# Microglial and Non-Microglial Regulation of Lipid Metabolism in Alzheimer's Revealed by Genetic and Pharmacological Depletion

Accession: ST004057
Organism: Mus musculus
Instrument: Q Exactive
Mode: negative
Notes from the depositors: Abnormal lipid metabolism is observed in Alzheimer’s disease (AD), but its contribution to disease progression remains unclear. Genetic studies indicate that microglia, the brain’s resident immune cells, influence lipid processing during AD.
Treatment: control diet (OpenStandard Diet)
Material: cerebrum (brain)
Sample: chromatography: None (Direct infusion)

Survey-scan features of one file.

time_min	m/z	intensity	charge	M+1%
2.91	859.930	3.0e4	-	-
2.92	760.985	3.5e4	-	-
2.93	776.557	5.1e4	-	-
2.94	666.540	3.1e4	-	-
2.95	604.324	4.2e4	-	-
2.95	802.513	3.4e4	-	-
2.95	859.427	3.0e4	-	-
2.95	642.456	3.0e4	-	-
2.96	983.809	1.1e5	-	-
2.96	777.574	5.0e4	-	-
2.96	660.446	4.0e4	-	-
2.96	638.293	3.8e4	-	-
2.96	772.985	3.6e4	-	-
2.96	713.492	3.5e4	-	-
2.96	958.789	3.5e4	-	-
2.96	559.471	3.1e4	-	-
2.96	977.784	3.1e4	-	-
2.96	633.324	4.3e4	-	-
2.96	927.934	3.6e4	-	-
2.96	560.452	3.5e4	-	-
2.96	625.292	3.4e4	-	-
2.97	727.001	4.3e4	-	-
2.97	708.935	3.5e4	-	-
2.97	823.529	3.3e4	-	-
2.97	794.566	3.3e4	-	-
2.97	557.386	3.3e4	-	-
2.97	591.461	3.2e4	-	-
2.97	759.464	3.2e4	-	-
2.98	963.590	3.4e4	-	-
2.98	866.592	3.0e4	-	-
3.00	853.843	3.6e4	-	-
3.01	725.993	3.5e4	-	-
3.02	834.619	3.5e4	-	-
3.04	959.420	3.5e4	-	-
3.04	958.937	3.1e4	-	-
3.04	842.948	3.0e4	-	-
3.04	828.513	3.0e4	-	-
3.05	896.978	3.0e4	-	-
3.06	602.507	3.6e4	-	-
3.07	657.532	3.4e4	-	-
3.07	841.541	3.0e4	-	-
3.07	993.925	3.0e4	-	-
3.07	826.557	3.0e4	-	-
3.08	591.949	3.7e4	-	-
3.10	613.278	4.6e4	-	-
3.10	859.930	3.1e4	-	-
3.10	812.540	6.3e4	-	-
3.10	693.442	3.7e4	-	-
3.10	793.435	3.5e4	-	-
3.11	670.957	3.1e4	-	-
3.12	841.926	3.3e4	-	-
3.13	760.985	3.8e4	-	-
3.14	586.272	3.7e4	-	-
3.14	826.431	3.7e4	-	-
3.14	796.445	3.1e4	-	-
3.15	581.431	3.5e4	-	-
3.15	741.939	3.5e4	-	-
3.16	821.854	3.2e4	-	-
3.17	691.943	4.4e4	-	-
3.17	826.552	3.6e4	-	-
3.17	940.827	3.5e4	-	-
3.17	747.476	4.7e4	-	-
3.17	826.513	3.8e4	-	-
3.17	985.816	3.4e4	-	-
3.17	844.640	3.1e4	-	-
3.18	777.575	5.0e4	-	-
3.18	794.566	4.2e4	-	-
3.18	601.514	4.2e4	-	-
3.18	830.589	3.6e4	-	-
3.18	744.951	3.5e4	-	-
3.18	958.789	3.1e4	-	-
3.18	820.560	3.0e4	-	-
3.18	598.494	3.0e4	-	-
3.19	726.499	5.7e4	-	-
3.19	859.470	4.4e4	-	-
3.19	713.491	3.3e4	-	-
3.19	586.862	3.2e4	-	-
3.21	841.538	3.6e4	-	-
3.21	853.843	3.4e4	-	-
3.21	809.430	3.0e4	-	-
3.22	602.317	5.3e5	-	-
3.22	591.461	3.9e4	-	-
3.22	765.308	3.7e4	-	-
3.22	760.621	3.7e4	-	-
3.22	861.942	3.4e4	-	-
3.22	584.949	3.3e4	-	-
3.22	729.561	3.3e4	-	-
3.23	575.268	3.9e4	-	-
3.23	882.847	3.0e4	-	-
3.24	610.449	3.3e4	-	-
3.24	713.993	3.1e4	-	-
3.26	725.992	4.2e4	-	-
3.29	657.532	3.1e4	-	-
3.30	657.503	3.0e4	-	-
3.31	787.852	3.2e4	-	-
3.31	650.401	3.0e4	-	-
3.32	787.394	3.0e4	-	-
3.33	841.929	3.1e4	-	-
3.37	641.946	4.2e4	-	-
3.37	777.559	3.0e4	-	-
3.38	858.468	1.3e5	-	-
3.38	738.503	8.8e4	-	-
3.38	747.977	3.9e4	-	-
3.38	825.452	3.5e4	-	-
3.38	586.271	3.2e4	-	-
3.38	625.292	3.1e4	-	-
3.38	892.484	3.1e4	-	-
3.38	843.432	3.0e4	-	-
3.39	759.464	3.9e4	-	-
3.39	639.460	3.3e4	-	-
3.39	623.465	3.3e4	-	-
3.39	754.572	3.3e4	-	-
3.39	841.539	3.2e4	-	-
3.39	850.520	3.2e4	-	-
3.39	598.494	3.1e4	-	-
3.39	744.951	3.0e4	-	-
3.39	730.545	3.0e4	-	-
3.40	907.635	4.2e4	-	-
3.40	834.619	3.6e4	-	-
3.40	657.532	3.4e4	-	-
3.40	896.979	3.0e4	-	-
3.40	660.446	3.0e4	-	-
3.41	793.435	4.0e4	-	-
3.41	807.533	3.9e4	-	-
3.41	667.322	3.3e4	-	-
3.41	853.575	3.2e4	-	-
3.42	703.402	5.6e4	-	-
3.43	708.935	3.5e4	-	-
3.44	797.546	3.8e4	-	-
3.45	791.934	3.6e4	-	-
3.45	826.431	3.5e4	-	-
3.46	644.957	3.4e4	-	-
3.48	788.522	4.1e4	-	-
3.49	831.535	3.4e4	-	-
3.49	760.620	3.1e4	-	-
3.49	841.538	3.0e4	-	-
3.50	821.853	3.3e4	-	-
3.50	751.503	3.1e4	2	72
3.51	774.526	3.4e4	-	-
3.51	861.545	3.2e4	-	-
3.52	776.435	3.1e4	-	-
3.53	633.476	3.1e4	-	-
3.55	859.930	3.9e4	-	-
3.55	818.529	3.5e4	-	-
3.56	768.954	3.6e4	-	-
3.56	805.470	3.1e4	-	-
3.57	747.977	3.7e4	-	-
3.57	866.592	3.3e4	-	-
3.57	585.471	3.0e4	-	-
3.58	741.940	4.1e4	-	-
3.58	660.446	3.4e4	-	-
3.58	611.284	3.3e4	-	-
3.58	959.420	3.0e4	-	-
3.58	846.525	3.5e4	-	-
3.60	657.503	3.4e4	-	-
3.60	882.848	3.3e4	-	-
3.62	812.539	6.1e4	-	-
3.62	604.324	3.2e4	-	-
3.64	806.544	4.6e4	-	-
3.64	958.628	3.3e4	-	-
3.65	872.838	3.4e4	-	-
3.65	793.435	3.1e4	-	-
3.66	741.939	3.5e4	-	-
3.66	957.920	3.4e4	-	-
3.67	593.449	3.8e4	-	-
3.68	860.589	4.3e4	-	-
3.68	876.427	3.5e4	-	-
3.68	853.575	3.0e4	-	-
3.69	802.513	3.8e4	-	-
3.69	607.456	3.7e4	-	-
3.69	866.593	3.0e4	-	-
3.72	920.940	3.8e4	-	-
3.72	841.927	3.8e4	-	-
3.72	821.854	3.3e4	-	-
3.73	750.480	3.7e4	-	-
3.73	796.445	3.5e4	-	-
3.73	977.784	3.3e4	-	-
3.73	633.476	3.2e4	-	-
3.74	591.949	5.1e4	-	-
3.74	826.431	3.8e4	-	-
3.74	730.545	3.3e4	-	-
3.75	958.789	4.4e4	-	-
3.75	559.471	3.8e4	-	-
3.75	567.533	3.7e4	-	-
3.75	591.475	3.7e4	-	-
3.75	782.494	3.7e4	-	-
3.75	820.560	3.6e4	-	-
3.75	797.546	3.5e4	-	-
3.75	736.438	3.2e4	-	-
3.75	963.591	3.1e4	-	-
3.76	859.930	3.3e4	-	-
3.77	742.384	4.7e4	-	-
3.77	974.916	3.2e4	-	-
3.77	768.543	3.0e4	-	-
3.78	825.452	4.5e4	-	-
3.78	747.476	4.1e4	-	-
3.78	567.948	3.2e4	-	-
3.78	843.432	3.1e4	-	-
3.81	657.503	3.2e4	-	-
3.82	844.641	3.5e4	-	-
3.82	584.949	3.1e4	-	-
3.85	603.321	1.7e5	-	-
3.85	567.443	3.4e4	-	-
3.85	768.543	3.2e4	-	-
3.85	565.517	3.1e4	-	-
3.85	601.320	3.2e4	-	-
3.86	841.929	3.4e4	-	-
3.87	973.834	3.3e4	-	-
3.87	689.386	3.2e4	-	-
3.87	842.588	3.1e4	-	-
3.87	791.936	3.1e4	-	-
3.88	608.950	4.3e4	-	-
3.88	776.435	3.1e4	-	-
3.88	576.446	3.0e4	-	-
3.89	580.336	3.8e4	-	-
3.90	896.979	3.0e4	-	-
3.91	798.534	3.7e4	-	-
3.92	752.011	3.0e4	-	-
3.95	844.604	3.0e4	-	-
